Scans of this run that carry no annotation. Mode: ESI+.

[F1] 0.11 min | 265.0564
84.960/16.0
98.986/5.8
116.997/6.1
130.050/12.1
135.007/6.2
144.992/33.3
163.003/100.0
177.967/8.9
181.013/11.1
205.025/14.0

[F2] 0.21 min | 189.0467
101.019/4.8
118.046/7.2
119.030/36.5
129.014/7.9
137.041/19.9
147.025/100.0
148.026/7.1
161.052/20.4
165.035/24.2
179.062/10.4

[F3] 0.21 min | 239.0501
70.065/5.4
118.046/6.5
136.996/15.8
143.041/7.1
155.007/17.2
161.052/100.0
162.053/6.2
179.018/40.2
179.062/51.7
197.029/51.6

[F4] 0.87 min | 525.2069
146.060/17.6
181.072/5.0
188.070/100.0
189.074/6.5
205.097/30.9

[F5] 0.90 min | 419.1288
61.040/100.0
114.066/4.7
132.077/5.8
137.060/15.6
183.065/4.6
188.070/14.0

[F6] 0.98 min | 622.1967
146.060/12.1
188.071/100.0
189.074/5.6
205.097/50.7

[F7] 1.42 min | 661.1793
116.002/7.2
160.028/9.0
192.033/9.7
206.049/13.9
259.075/100.0
260.056/8.8
277.085/65.9
321.074/7.6
438.133/10.0
482.123/27.6

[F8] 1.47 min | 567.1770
116.002/7.7
142.018/7.0
160.028/13.6
192.033/11.1
206.049/11.7
259.075/100.0
260.055/6.2
277.086/80.7
303.071/15.9
344.128/19.4

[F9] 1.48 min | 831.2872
142.018/4.8
160.028/8.9
192.033/7.9
206.049/8.0
259.075/100.0
277.086/72.1
344.128/16.7
479.198/5.3
523.187/5.0
567.176/19.6

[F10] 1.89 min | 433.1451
61.040/100.0
131.046/7.4
137.060/26.5
175.079/11.2
179.070/12.1
211.004/6.1

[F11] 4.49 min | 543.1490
114.066/9.0
263.094/9.0
281.105/100.0
299.116/46.6
323.127/19.6
325.095/11.7
341.139/5.9
343.106/19.4
367.113/16.8
385.126/6.9

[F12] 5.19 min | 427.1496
133.065/5.9
263.094/8.0
281.105/100.0
282.109/5.9
299.116/45.1
323.128/25.3
341.139/7.8
343.106/8.2
367.117/11.5
385.128/8.9

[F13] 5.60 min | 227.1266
84.960/40.7
98.986/10.5
101.986/6.4
102.970/11.2
114.066/20.2
116.997/14.6
135.008/16.5
144.992/28.7
163.003/100.0
181.013/11.9

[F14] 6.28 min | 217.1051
74.931/7.3
98.986/34.8
116.997/39.2
135.008/53.6
151.940/10.8
152.974/100.0
153.937/43.0
170.984/91.5
176.070/25.5
217.105/52.0

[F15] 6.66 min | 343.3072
152.974/10.6
170.985/5.3
240.268/100.0
241.272/6.2
283.274/15.1

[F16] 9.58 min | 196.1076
57.942/5.0
71.960/4.9
89.060/12.2
110.932/5.4
133.929/6.0
136.077/5.2
136.087/11.9
137.022/6.1
196.108/100.0

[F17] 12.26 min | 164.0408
61.040/12.8
84.960/46.7
102.970/12.5
113.964/12.7
116.997/11.5
118.967/9.9
119.975/9.7
135.008/16.7
141.025/100.0
164.041/33.8

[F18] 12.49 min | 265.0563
84.960/14.9
116.997/8.1
130.050/13.4
144.992/31.3
163.003/100.0
177.967/24.8
181.013/13.0
195.978/7.3
205.024/13.0
210.004/13.8

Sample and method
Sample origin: Homo sapiens
Acquired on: Q Exactive
Sample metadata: clinical group: no diabetes, overweight; method: C18 RP-UHPLC, positive mode, Q Exactive; material: urine
Title: IIN - Seed Urine Data
